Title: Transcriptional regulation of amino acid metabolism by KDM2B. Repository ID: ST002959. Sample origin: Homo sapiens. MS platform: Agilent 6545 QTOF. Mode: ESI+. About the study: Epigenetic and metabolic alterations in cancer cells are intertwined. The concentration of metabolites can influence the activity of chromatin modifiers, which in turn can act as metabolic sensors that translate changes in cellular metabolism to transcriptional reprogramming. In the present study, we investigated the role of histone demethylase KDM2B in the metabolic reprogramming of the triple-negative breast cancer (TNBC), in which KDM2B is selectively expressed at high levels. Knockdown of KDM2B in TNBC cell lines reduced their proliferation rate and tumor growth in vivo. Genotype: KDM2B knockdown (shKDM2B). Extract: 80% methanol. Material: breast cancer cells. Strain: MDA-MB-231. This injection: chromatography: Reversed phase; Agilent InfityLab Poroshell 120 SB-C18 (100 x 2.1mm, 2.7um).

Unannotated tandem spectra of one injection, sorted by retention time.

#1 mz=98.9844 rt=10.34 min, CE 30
{55.0551, 138}, {58.0298, 69}, {70.0662, 124}
{71.0498, 129}, {83.0861, 93}, {98.9844, 10000}

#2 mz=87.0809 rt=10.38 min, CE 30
{55.0551, 768}, {56.0506, 597}, {60.0813, 282}
{61.0116, 224}, {67.0551, 265}, {69.0707, 4626}
{70.0662, 10000}, {72.9987, 1862}, {80.0257, 229}

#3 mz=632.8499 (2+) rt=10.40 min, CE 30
{120.0809, 10000}, {129.1021, 5527}, {227.1018, 1100}
{233.1636, 9531}, {234.1701, 1115}, {242.1872, 1238}
{255.1080, 1018}, {261.1610, 4897}, {273.1214, 943}
{297.1565, 989}, {340.1984, 1097}, {358.2075, 1045}
{368.1917, 1277}, {386.2026, 1460}, {392.1798, 1467}
{396.2257, 956}, {520.2769, 1048}, {905.4763, 1284}

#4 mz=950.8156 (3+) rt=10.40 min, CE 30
{197.1277, 2338}, {240.1341, 2358}, {242.1515, 10000}
{247.1083, 3909}, {313.1880, 2920}, {349.1493, 2986}
{495.2612, 2720}, {575.2593, 2463}, {733.3863, 2053}
{903.4379, 1881}, {970.5198, 2375}, {971.4956, 1898}
{1073.5171, 1979}, {1099.6036, 2100}, {1138.5829, 1855}
{1386.6914, 2145}, {1464.7737, 2610}, {1465.7845, 2603}

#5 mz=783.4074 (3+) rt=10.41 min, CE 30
{197.1273, 3843}, {201.0872, 3044}, {243.1337, 10000}
{272.0877, 3879}, {277.1205, 3679}, {290.0991, 5967}
{385.1367, 4854}, {403.1425, 5688}, {516.2346, 3713}
{914.4803, 2439}, {914.9780, 2629}, {935.4758, 2607}
{935.9924, 3137}, {957.0088, 3420}, {957.5190, 3220}
{971.0049, 5850}, {971.5224, 4919}, {972.0101, 2410}

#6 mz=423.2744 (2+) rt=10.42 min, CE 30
{72.1211, 302}, {73.0289, 890}, {80.0548, 1081}
{87.0450, 735}, {89.0603, 10000}, {90.0636, 341}
{97.0653, 281}, {102.0680, 1359}, {124.0809, 1293}
{124.5832, 325}, {131.0709, 318}, {133.0863, 6528}
{134.0895, 468}, {146.0940, 634}, {155.0985, 850}
{155.6017, 358}, {177.1131, 2032}, {221.1389, 339}

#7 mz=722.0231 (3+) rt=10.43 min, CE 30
{187.1078, 3196}, {201.1251, 5713}, {213.0878, 4924}
{247.1301, 10000}, {276.1730, 8691}, {341.1466, 6201}
{363.2038, 3760}, {697.3427, 5947}, {803.8920, 3706}
{867.4138, 3816}, {867.9229, 5610}, {868.4324, 2878}
{916.4545, 4460}, {1031.4913, 6196}, {1044.5275, 4160}
{1118.5194, 3567}, {1330.6112, 3018}, {1344.6703, 3264}

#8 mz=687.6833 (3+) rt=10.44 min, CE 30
{143.1180, 10000}, {171.1136, 5811}, {229.1212, 770}
{242.1514, 2773}, {320.0920, 1107}, {327.2043, 1248}
{332.1261, 971}, {477.2544, 1216}, {571.3148, 1039}
{575.2463, 887}, {642.3502, 870}, {657.3380, 837}
{658.3301, 1279}, {675.3476, 3787}, {676.3631, 1473}
{903.4381, 1533}, {1216.5615, 887}, {1229.5840, 823}

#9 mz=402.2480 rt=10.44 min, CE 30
{58.0659, 4741}, {72.9295, 4089}, {74.0970, 4675}
{88.0770, 10000}, {89.0604, 4666}, {95.0862, 3958}
{97.0653, 8154}, {99.0807, 4507}, {101.0602, 3801}
{102.8548, 4414}, {108.0956, 3718}, {113.0601, 6060}
{115.0763, 4353}, {169.0869, 7817}, {181.0865, 5195}
{183.1025, 4426}

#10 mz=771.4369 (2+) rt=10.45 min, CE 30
{169.1326, 8701}, {183.1493, 1399}, {197.1276, 8667}
{211.1450, 1238}, {302.1697, 10000}, {303.1738, 1110}
{903.4989, 2272}, {931.5119, 3296}, {932.5146, 1429}
{1002.5593, 5498}, {1003.5829, 2822}, {1030.5625, 5063}
{1031.5674, 2339}, {1212.7241, 7983}, {1213.7269, 5259}
{1214.7296, 1346}, {1240.7181, 4370}, {1241.7141, 2969}

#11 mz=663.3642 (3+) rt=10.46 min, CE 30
{141.1024, 2198}, {169.0979, 5146}, {197.0910, 1863}
{214.1188, 10000}, {298.1401, 6387}, {780.9157, 3040}
{781.4373, 2249}, {796.3973, 6499}, {797.4030, 2095}
{895.4505, 4307}, {896.4733, 1919}, {1008.5355, 5322}
{1009.5701, 2515}, {1107.6362, 1820}, {1164.6339, 6792}
{1165.6548, 4331}, {1166.6385, 1759}, {1263.6836, 3494}

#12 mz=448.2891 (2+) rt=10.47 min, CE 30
{69.7076, 1344}, {70.0661, 10000}, {86.0969, 4697}
{88.0762, 524}, {95.0862, 482}, {97.0653, 671}
{132.1016, 2520}, {169.1344, 1919}, {197.1279, 1323}
{328.2227, 578}, {455.2701, 1768}, {540.3588, 2983}
{541.3711, 730}, {568.3622, 8428}, {569.3629, 2106}
{736.4860, 2233}, {737.4913, 597}, {764.4608, 522}

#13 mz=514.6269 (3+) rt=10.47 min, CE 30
{120.0811, 5059}, {169.1332, 6533}, {183.1494, 2705}
{197.1277, 3137}, {201.1228, 4548}, {229.1179, 3499}
{392.7183, 3354}, {452.2544, 2830}, {452.7566, 2255}
{466.2555, 6226}, {501.7853, 2432}, {502.2868, 2220}
{784.4292, 4541}, {931.4957, 8018}, {932.5031, 4182}
{1002.5486, 2642}, {1030.5620, 10000}, {1031.5775, 5688}

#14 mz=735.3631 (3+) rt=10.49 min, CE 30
{184.1076, 4038}, {209.0913, 5073}, {216.0991, 5781}
{226.1177, 10000}, {229.1179, 4929}, {244.1292, 4983}
{246.1422, 4502}, {347.1409, 3950}, {359.1545, 7344}
{462.1657, 4341}, {750.3068, 4231}, {800.4014, 4089}
{814.3919, 8574}, {814.8991, 3943}, {1183.6403, 4443}
{1211.5864, 5908}, {1341.6823, 7881}, {1342.7083, 5386}

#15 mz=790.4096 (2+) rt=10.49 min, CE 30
{129.1023, 1148}, {274.0872, 1405}, {708.8892, 1085}
{715.3959, 1816}, {723.8916, 1025}, {737.8903, 880}
{745.3994, 892}, {760.4074, 1707}, {760.9048, 1714}
{766.4057, 3850}, {766.9057, 3604}, {767.3960, 2354}
{775.3994, 10000}, {775.9117, 7446}, {776.4003, 3315}
{781.9141, 1624}, {1541.8679, 4280}, {1542.8961, 2485}

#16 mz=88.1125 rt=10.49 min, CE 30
{56.0506, 336}, {60.0817, 280}, {69.0712, 212}
{70.0662, 10000}, {71.0691, 207}, {72.0816, 275}
{72.9988, 1052}

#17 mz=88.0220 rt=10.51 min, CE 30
{56.0506, 440}, {68.0503, 235}, {69.0705, 537}
{70.0661, 10000}, {72.9987, 1021}

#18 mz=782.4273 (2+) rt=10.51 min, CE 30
{169.1331, 418}, {197.1284, 461}, {229.1186, 705}
{302.1697, 369}, {668.3754, 927}, {668.8824, 550}
{715.9051, 1114}, {716.4105, 1162}, {729.9164, 478}
{738.9173, 839}, {739.4143, 646}, {773.4196, 883}
{773.9227, 834}, {774.4271, 428}, {782.4327, 10000}
{979.5363, 471}, {1217.6489, 349}, {1245.6368, 427}

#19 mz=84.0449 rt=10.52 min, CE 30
{53.0394, 74}, {55.0552, 2017}, {56.0502, 2145}
{67.0551, 53}, {71.9530, 85}, {84.0453, 10000}

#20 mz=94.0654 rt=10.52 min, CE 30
{53.0394, 535}, {61.0292, 404}, {65.0394, 257}
{67.0551, 626}, {91.0551, 337}, {94.0656, 10000}

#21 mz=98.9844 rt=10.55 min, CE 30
{55.0551, 82}, {70.0656, 75}, {71.0498, 122}
{72.0451, 72}, {81.0706, 115}, {83.0861, 165}
{98.9844, 10000}

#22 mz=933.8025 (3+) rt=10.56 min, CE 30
{235.1452, 10000}, {236.1469, 1689}, {253.1186, 5669}
{263.1378, 2180}, {285.1535, 2279}, {302.0999, 2087}
{303.2086, 1177}, {993.0424, 1183}, {1060.0673, 1317}
{1079.0427, 1559}, {1193.6290, 1332}, {1230.6068, 1240}
{1265.6492, 1294}, {1275.1832, 1475}, {1358.7158, 1704}
{1786.8418, 1630}, {2003.0372, 1250}, {2799.6487, 1274}

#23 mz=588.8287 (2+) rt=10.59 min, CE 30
{86.0969, 2681}, {114.0552, 2959}, {116.0709, 10000}
{120.0811, 3381}, {129.0661, 1371}, {136.0759, 2869}
{186.0876, 3210}, {188.1022, 1975}, {233.1640, 2013}
{299.1340, 1882}, {460.7649, 2502}, {465.7487, 1566}
{517.3069, 1608}, {763.4594, 2382}, {801.4334, 2216}
{920.4940, 2229}, {948.5059, 2578}, {1033.5685, 2274}

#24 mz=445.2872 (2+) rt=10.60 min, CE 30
{70.2775, 1061}, {73.0295, 576}, {80.0550, 1598}
{87.0448, 1038}, {88.0762, 790}, {89.0603, 10000}
{102.0679, 1659}, {124.0806, 1125}, {131.0709, 433}
{132.0556, 267}, {133.0862, 7393}, {146.0940, 605}
{155.0985, 744}, {169.0869, 619}, {177.1127, 2274}
{183.1025, 292}, {199.4957, 265}, {239.9437, 262}

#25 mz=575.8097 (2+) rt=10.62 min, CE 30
{84.0812, 1436}, {86.0970, 4177}, {89.0604, 2023}
{120.0809, 7827}, {129.1023, 2062}, {175.1071, 1522}
{249.1246, 8774}, {277.1163, 10000}, {278.1208, 1650}
{341.1820, 3899}, {470.2425, 1621}, {488.2505, 4680}
{489.2535, 994}, {587.3135, 3459}, {686.3831, 1830}
{761.4228, 1298}, {877.4589, 970}, {916.1916, 914}

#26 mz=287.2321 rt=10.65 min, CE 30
{58.0663, 226}, {63.0007, 352}, {97.0653, 220}
{98.9844, 453}, {107.0501, 395}, {115.0763, 257}
{119.0863, 1554}, {124.9997, 284}, {135.0802, 459}
{160.9764, 302}, {177.0685, 919}, {184.1692, 10000}
{185.1737, 428}, {225.1475, 298}, {242.1765, 363}
{243.1590, 1367}, {282.0463, 211}

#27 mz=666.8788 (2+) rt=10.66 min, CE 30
{129.1021, 6978}, {157.1336, 1506}, {185.1283, 2737}
{197.1277, 1803}, {204.1343, 2057}, {242.1511, 10000}
{244.0931, 1926}, {278.1120, 1937}, {285.1902, 2612}
{313.1878, 6104}, {315.1300, 3198}, {381.2540, 1559}
{398.2758, 1842}, {407.1511, 1842}, {426.2741, 1736}
{461.1685, 1683}, {478.1953, 2279}, {794.4048, 3113}

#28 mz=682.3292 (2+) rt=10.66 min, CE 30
{102.0551, 1462}, {129.1023, 9004}, {136.0759, 1133}
{155.0819, 3252}, {159.0908, 6040}, {172.1088, 1656}
{182.0915, 1520}, {183.0766, 1687}, {200.1037, 1559}
{226.1537, 10000}, {260.1945, 2781}, {329.1440, 1176}
{357.2521, 8813}, {417.1413, 1934}, {727.2696, 2830}
{728.2709, 1074}, {890.3190, 1853}, {989.4020, 1122}

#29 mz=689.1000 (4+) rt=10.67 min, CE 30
{454.7365, 3333}, {627.7945, 6016}, {636.3093, 6748}
{641.7946, 5410}, {665.3337, 10000}, {666.3488, 3374}
{681.0249, 4575}, {681.6828, 3145}, {693.3601, 2981}
{717.0501, 3596}, {726.3731, 4866}, {726.7075, 5771}
{727.0420, 3464}, {908.4812, 3269}, {1020.5505, 3008}
{1124.5753, 3132}, {1211.5863, 3223}, {1817.0936, 3848}

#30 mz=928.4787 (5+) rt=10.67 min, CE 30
{632.3080, 6533}, {745.3788, 7168}, {746.3844, 2991}
{816.4211, 10000}, {817.4142, 4639}, {932.9891, 3201}
{944.5184, 4741}, {1014.0263, 3320}, {1014.5428, 3618}
{1072.5834, 3020}, {1078.5720, 3237}, {1085.2549, 3284}
{1085.5521, 5723}, {1118.0934, 3489}, {1118.3417, 3896}
{1118.5900, 4448}, {1118.8384, 3989}, {1242.6499, 3035}

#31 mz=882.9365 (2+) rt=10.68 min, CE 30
{129.1029, 3970}, {130.0501, 4548}, {147.0759, 5786}
{169.1335, 1617}, {173.1289, 1575}, {185.0551, 2338}
{197.1283, 2812}, {201.1230, 1893}, {217.1338, 4514}
{245.1279, 2401}, {262.1048, 6953}, {296.1975, 2407}
{360.1565, 10000}, {435.1920, 2703}, {506.2270, 9097}
{507.2312, 1694}, {815.4700, 1620}, {1259.6404, 1582}

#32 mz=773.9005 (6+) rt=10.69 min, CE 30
{462.1656, 1979}, {632.3077, 7515}, {633.3018, 2590}
{745.3770, 6860}, {746.3797, 2698}, {814.4357, 1871}
{816.4194, 10000}, {817.4136, 3750}, {903.4377, 1809}
{932.9810, 2549}, {944.5233, 4585}, {945.5202, 2017}
{1014.0340, 2825}, {1014.5142, 2368}, {1072.5944, 2617}
{1185.6367, 2305}, {1216.6014, 2303}, {1217.6082, 2219}

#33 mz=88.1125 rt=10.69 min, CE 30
{56.0506, 373}, {60.0817, 218}, {68.0503, 208}
{69.0706, 242}, {70.0661, 10000}, {72.0451, 202}
{72.9987, 874}

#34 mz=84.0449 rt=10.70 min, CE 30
{53.0394, 54}, {55.0551, 1691}, {56.0506, 2069}
{56.9655, 74}, {71.9524, 100}, {84.0453, 10000}

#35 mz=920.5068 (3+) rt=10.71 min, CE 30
{283.1758, 3835}, {298.1403, 4900}, {496.2557, 2632}
{630.3654, 2729}, {796.3965, 8760}, {797.3970, 3418}
{857.4866, 3054}, {895.4769, 6270}, {896.4720, 2842}
{958.5246, 3735}, {959.5448, 2515}, {1008.5610, 5225}
{1009.5397, 3315}, {1164.6355, 8281}, {1165.6552, 4465}
{1560.8673, 10000}, {1561.8663, 8018}, {1562.8794, 2930}

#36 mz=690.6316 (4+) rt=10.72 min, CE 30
{197.1276, 3364}, {298.1403, 5532}, {630.3640, 2666}
{744.4083, 3140}, {780.9163, 5308}, {781.4146, 4133}
{781.9383, 2781}, {796.3971, 10000}, {797.4009, 3899}
{895.4545, 7061}, {896.4711, 2583}, {1008.5615, 5439}
{1009.5677, 2808}, {1164.6343, 7778}, {1165.6521, 4065}
{1263.6968, 2466}, {1560.8729, 3228}, {1561.8787, 2463}

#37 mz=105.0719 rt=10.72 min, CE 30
{58.0659, 3209}, {60.0818, 7949}, {73.0460, 4451}
{79.0549, 3438}, {91.0567, 7271}, {103.0549, 2171}
{105.0704, 10000}

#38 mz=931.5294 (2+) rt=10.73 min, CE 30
{136.0764, 3008}, {169.1333, 10000}, {185.1649, 1661}
{197.1280, 7920}, {213.1588, 2267}, {231.1718, 1392}
{326.2464, 1004}, {328.2224, 6328}, {662.4344, 1089}
{690.4280, 1960}, {972.5592, 1017}, {973.5668, 994}
{1085.6624, 1072}, {1300.7419, 1536}, {1301.7612, 1466}
{1463.8169, 1635}, {1464.8209, 1393}, {1534.8202, 1630}

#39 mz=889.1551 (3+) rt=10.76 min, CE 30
{199.1813, 5513}, {227.1764, 1790}, {429.7172, 1544}
{847.9750, 1340}, {848.4905, 1340}, {858.4435, 10000}
{859.4438, 4248}, {860.4295, 1287}, {971.5256, 4832}
{972.5222, 2076}, {1041.0790, 2281}, {1041.5878, 3857}
{1042.0663, 1478}, {1105.1230, 1415}, {1105.6111, 1550}
{1220.1526, 2136}, {1220.6356, 2930}, {1221.1642, 2037}

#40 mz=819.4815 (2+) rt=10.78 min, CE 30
{129.1028, 3333}, {171.1131, 1042}, {173.1285, 1073}
{183.1497, 10000}, {201.1224, 1698}, {211.1453, 8066}
{219.1352, 2705}, {298.1784, 3779}, {370.2439, 1209}
{411.2650, 1760}, {429.2690, 5942}, {469.3154, 1396}
{582.4030, 2028}, {710.4670, 1052}, {911.5238, 2310}
{1024.6135, 2065}, {1209.7078, 3323}, {1210.7145, 2194}

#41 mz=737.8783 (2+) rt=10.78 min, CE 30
{143.1188, 2080}, {171.1131, 857}, {201.1223, 9297}
{229.1179, 9194}, {230.1212, 1151}, {300.1574, 7036}
{301.1560, 735}, {302.1000, 973}, {407.2368, 958}
{565.3055, 1327}, {775.4500, 10000}, {776.4554, 3782}
{961.5056, 5068}, {962.5159, 2037}, {1076.5404, 5337}
{1077.5497, 2544}, {1175.5834, 1707}, {1246.6067, 1089}

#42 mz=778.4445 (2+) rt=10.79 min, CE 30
{169.1331, 10000}, {183.1494, 1398}, {197.1280, 9438}
{211.1454, 1746}, {316.1843, 5640}, {784.4268, 1028}
{903.5147, 1508}, {931.5002, 3044}, {932.4962, 1382}
{1002.5745, 5215}, {1003.5701, 2280}, {1030.5757, 5239}
{1031.5808, 2440}, {1212.7043, 8179}, {1213.7064, 5483}
{1214.7068, 1459}, {1240.6996, 5000}, {1241.6938, 2876}

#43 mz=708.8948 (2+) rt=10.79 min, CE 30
{187.1078, 3809}, {201.1224, 2352}, {215.1013, 4453}
{247.1303, 6235}, {393.7168, 2310}, {477.7592, 3757}
{672.3768, 2357}, {786.4198, 7510}, {787.4177, 2883}
{857.4929, 3535}, {954.5248, 7710}, {955.5043, 4297}
{972.5394, 4207}, {1043.6138, 10000}, {1044.5898, 5747}
{1071.5916, 5645}, {1072.5839, 3298}, {1142.6385, 3035}

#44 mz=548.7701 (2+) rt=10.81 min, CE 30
{76.6486, 912}, {86.0969, 10000}, {90.0555, 1804}
{102.0551, 2297}, {120.0811, 3887}, {121.3199, 1038}
{136.0623, 1045}, {161.0924, 4856}, {173.1285, 1158}

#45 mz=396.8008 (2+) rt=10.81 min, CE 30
{114.0921, 10000}, {115.0951, 543}, {209.1661, 1320}
{226.1923, 969}, {228.1611, 959}, {322.2484, 892}
{341.2423, 570}, {387.7974, 648}, {388.2977, 514}
{435.3282, 966}, {436.3147, 612}, {452.3640, 658}
{453.3419, 842}, {548.4156, 1030}, {549.4041, 718}
{566.4235, 1072}, {567.4235, 601}, {679.5106, 829}

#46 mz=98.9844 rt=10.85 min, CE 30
{51.9216, 53}, {55.0551, 156}, {56.0502, 57}
{58.0298, 80}, {70.9228, 53}, {71.0498, 81}
{71.9709, 107}, {81.0706, 62}, {82.0289, 68}
{83.0861, 130}, {98.9844, 10000}

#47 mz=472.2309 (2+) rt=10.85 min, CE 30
{69.0706, 596}, {70.0659, 1556}, {76.0224, 3147}
{86.0969, 10000}, {90.0556, 2238}, {114.0551, 1847}
{183.1494, 1208}, {211.1445, 736}, {244.0931, 598}
{314.1154, 604}, {315.1268, 701}, {326.1685, 2820}
{343.1997, 640}, {454.2323, 2035}, {455.2337, 541}
{497.2745, 540}, {525.2679, 1406}, {557.2427, 537}

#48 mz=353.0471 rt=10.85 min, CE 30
{58.0663, 109}, {97.0653, 73}, {104.0282, 76}
{123.0815, 102}, {132.1031, 92}, {141.9055, 86}
{169.0181, 95}, {203.9491, 75}, {207.1210, 74}
{213.1675, 82}, {266.2501, 88}, {280.0977, 100}
{353.0491, 10000}

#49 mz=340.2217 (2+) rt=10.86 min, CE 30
{57.0345, 491}, {58.0659, 567}, {59.0502, 2224}
{69.0706, 831}, {72.0817, 839}, {89.0603, 1181}
{97.0651, 1555}, {98.0966, 1328}, {109.1013, 701}
{113.0601, 980}, {116.0708, 2241}, {123.0815, 601}
{125.0963, 1307}, {153.0919, 1121}, {158.1171, 10000}
{159.1213, 864}, {176.1295, 1011}, {416.2615, 1635}

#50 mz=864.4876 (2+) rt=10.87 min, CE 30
{159.1137, 2737}, {169.1330, 5630}, {187.1081, 3594}
{197.1279, 4475}, {266.1509, 9541}, {284.1603, 4541}
{365.2196, 2974}, {488.2684, 4014}, {903.5048, 2374}
{931.4999, 4709}, {1002.5747, 7720}, {1003.5683, 2847}
{1030.5782, 10000}, {1031.5797, 4978}, {1212.7045, 8901}
{1213.7070, 5825}, {1240.6986, 9834}, {1241.6935, 6382}

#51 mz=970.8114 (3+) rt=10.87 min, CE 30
{226.1181, 2744}, {249.1091, 4475}, {346.1606, 10000}
{506.2282, 3621}, {678.2689, 1716}, {836.3393, 1791}
{1031.0201, 2081}, {1044.5273, 1719}, {1132.5580, 1740}
{1152.5939, 1864}, {1157.6206, 1846}, {1283.1237, 2925}
{1283.6470, 3633}, {1284.1270, 2581}, {1286.6620, 2001}
{1389.6837, 3730}, {1390.6669, 2788}, {1632.8069, 1750}

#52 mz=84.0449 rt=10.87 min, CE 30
{53.0394, 67}, {55.0552, 1720}, {56.0506, 1973}
{56.9655, 103}, {71.9530, 65}, {84.0453, 10000}

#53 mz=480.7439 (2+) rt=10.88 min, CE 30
{70.0662, 1203}, {76.0224, 2834}, {86.0968, 10000}
{90.0555, 2079}, {97.0653, 1442}, {113.0613, 872}
{114.0552, 1680}, {141.9344, 806}, {183.1495, 1271}
{253.1293, 1868}, {277.3876, 790}, {289.2948, 861}
{301.0470, 917}, {326.1739, 2522}, {454.2313, 2166}
{525.2649, 1764}, {628.2723, 914}, {679.9813, 822}

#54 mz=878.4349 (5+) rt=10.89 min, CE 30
{305.1005, 2861}, {339.1651, 1617}, {408.1117, 1749}
{431.1396, 3015}, {465.1283, 5566}, {466.1300, 1492}
{490.3013, 2195}, {1067.9011, 1499}, {1117.5972, 1476}
{1117.8895, 1901}, {1118.5900, 2241}, {1123.6129, 4128}
{1123.9315, 7896}, {1124.2532, 10000}, {1124.6108, 5479}
{1124.9233, 2340}, {1160.6146, 1488}, {1211.1461, 1464}

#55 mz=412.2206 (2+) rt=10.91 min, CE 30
{70.0801, 903}, {72.0818, 2263}, {76.0828, 277}
{77.0063, 435}, {97.7281, 440}, {120.0811, 10000}
{121.0845, 919}, {166.0868, 3457}, {181.0980, 1429}
{197.0937, 304}, {199.1087, 634}, {214.1182, 980}
{280.1644, 1087}, {298.1746, 407}, {299.2813, 333}
{313.1513, 428}, {394.2063, 980}, {625.1772, 281}

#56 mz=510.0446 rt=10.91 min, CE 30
{168.9702, 1047}, {186.9821, 1472}, {192.0103, 1708}
{217.0423, 1436}, {222.9808, 3103}, {240.9902, 5029}
{243.0224, 769}, {254.9728, 1180}, {260.0242, 2554}
{271.0188, 796}, {277.0024, 893}, {284.0613, 1667}
{285.0673, 1697}, {289.0286, 10000}, {290.0289, 775}
{300.9585, 2443}, {307.0396, 2537}, {363.0464, 1271}

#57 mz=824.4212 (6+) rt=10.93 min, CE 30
{394.2049, 1964}, {494.2792, 2240}, {577.3174, 6719}
{578.3174, 1926}, {611.3228, 2637}, {878.3936, 2000}
{935.4222, 10000}, {936.4269, 4648}, {937.4266, 1823}
{1048.5043, 5713}, {1049.5037, 3579}, {1084.5448, 1726}
{1085.0544, 1719}, {1119.5466, 7295}, {1120.5383, 3862}
{1216.5997, 2422}, {1217.6047, 1777}, {1247.6503, 2000}

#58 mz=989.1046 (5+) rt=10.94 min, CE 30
{577.3170, 10000}, {578.3196, 2148}, {878.4122, 2654}
{935.4236, 9922}, {936.4278, 5742}, {1048.5072, 7480}
{1049.5065, 3652}, {1084.0664, 2122}, {1084.5371, 2155}
{1119.5469, 8208}, {1120.5378, 4502}, {1186.2705, 2642}
{1186.6194, 3269}, {1194.0980, 2908}, {1216.5950, 2332}
{1247.6425, 3354}, {1376.6989, 2878}, {1386.6912, 2432}

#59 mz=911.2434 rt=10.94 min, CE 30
{70.0661, 459}, {84.0819, 321}, {86.0969, 209}
{114.0377, 509}, {120.0811, 342}, {122.0275, 1434}
{129.1023, 345}, {148.0765, 714}, {160.0426, 10000}
{161.0461, 246}, {176.0711, 4167}, {177.0751, 208}
{217.0635, 1165}, {220.0420, 382}, {279.0807, 615}
{297.0934, 244}, {335.1085, 889}

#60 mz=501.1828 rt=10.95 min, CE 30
{120.0811, 701}, {122.0277, 1674}, {135.1308, 439}
{148.0768, 966}, {160.0427, 10000}, {165.9916, 468}
{168.0325, 710}, {176.0706, 3892}, {211.8541, 395}
{215.9817, 411}, {217.0635, 1935}, {220.0420, 708}
{266.2419, 455}, {335.1025, 713}
